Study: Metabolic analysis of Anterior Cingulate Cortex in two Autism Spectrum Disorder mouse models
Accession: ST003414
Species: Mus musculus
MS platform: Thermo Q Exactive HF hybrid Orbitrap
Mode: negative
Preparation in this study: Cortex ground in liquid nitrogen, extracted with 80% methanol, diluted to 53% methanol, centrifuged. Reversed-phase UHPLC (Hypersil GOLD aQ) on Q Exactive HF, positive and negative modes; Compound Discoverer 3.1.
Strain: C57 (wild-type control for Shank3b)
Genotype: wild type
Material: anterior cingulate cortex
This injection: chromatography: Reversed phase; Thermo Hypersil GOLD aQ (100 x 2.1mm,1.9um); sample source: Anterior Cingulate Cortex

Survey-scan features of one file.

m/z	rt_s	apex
403.1793	398	1.2e5
130.9446	400	1.1e6
160.9392	400	2.0e5
100.9340	400	5.9e5
235.9107	400	2.2e5
116.9068	400	1.7e5
235.0428	401	1.6e5
116.9520	401	1.9e5
234.9894	401	1.2e5
236.0377	401	2.5e5
234.9084	401	1.2e5
116.9056	402	1.9e5
116.9509	403	1.9e5
115.9428	403	1.3e5
260.1872	403	1.2e5
116.9526	405	1.8e5
235.9123	406	1.7e5
116.9066	406	1.8e5
171.0127	407	3.3e5
236.0439	408	1.5e5
236.0376	409	2.4e5
116.9511	409	2.0e5
235.0394	409	1.5e5
692.3393	410	1.3e5
116.9321	411	1.7e5
115.9241	411	1.4e5
826.2697	411	1.2e5
234.9101	413	1.4e5
235.9076	414	2.4e5
236.0430	414	1.7e5
234.9899	414	1.2e5
235.0448	414	1.0e5
116.9056	414	1.9e5
115.8982	414	1.4e5
116.9527	415	1.8e5
115.9446	415	1.4e5
116.9320	416	1.9e5
134.0477	417	1.6e5
399.2369	418	1.3e5
100.9340	419	6.7e5
129.0562	420	5.8e5
236.0409	421	2.2e5
115.9431	421	1.4e5
235.0424	421	1.4e5
235.9047	422	1.3e5
115.8992	423	1.4e5
235.9077	423	2.1e5
234.9087	423	1.2e5
236.0368	423	2.0e5
234.9900	424	1.0e5
236.0413	425	2.2e5
235.9114	425	1.8e5
116.9523	425	1.7e5
115.9442	425	1.4e5
234.9621	425	1.0e5
784.1523	426	6.2e5
115.9234	426	1.3e5
391.5721	427	1.5e5
235.9630	427	1.4e5
159.1031	427	3.1e5
116.9055	428	1.9e5
115.8980	428	1.6e5
234.9113	428	1.4e5
116.9508	428	1.8e5
116.9335	428	1.5e5
115.9427	428	1.5e5
234.9897	428	1.0e5
100.9340	429	6.7e5
201.1137	430	1.6e5
100.9340	431	6.7e5
234.9131	431	1.2e5
236.0362	432	1.9e5
115.8975	432	1.3e5
116.9513	433	1.8e5
236.0405	435	2.1e5
234.9891	435	1.0e5
160.9392	436	1.9e5
235.0421	436	1.3e5
115.8982	436	1.6e5
236.0437	436	1.2e5
236.0362	437	1.5e5
115.9425	437	1.3e5
235.0381	437	1.0e5
116.9523	438	1.8e5
235.9872	438	1.6e5
235.9124	438	1.5e5
100.9263	440	4.2e5
116.9060	440	1.8e5
115.8983	440	1.6e5
121.0299	440	6.6e5
234.9113	441	1.3e5
100.9340	441	6.9e5
235.0447	442	1.1e5
236.0367	442	1.9e5
235.0382	442	1.3e5
135.0457	443	2.6e5
100.9340	445	6.8e5
115.9233	445	1.6e5
115.9427	445	1.4e5
234.9141	446	1.1e5
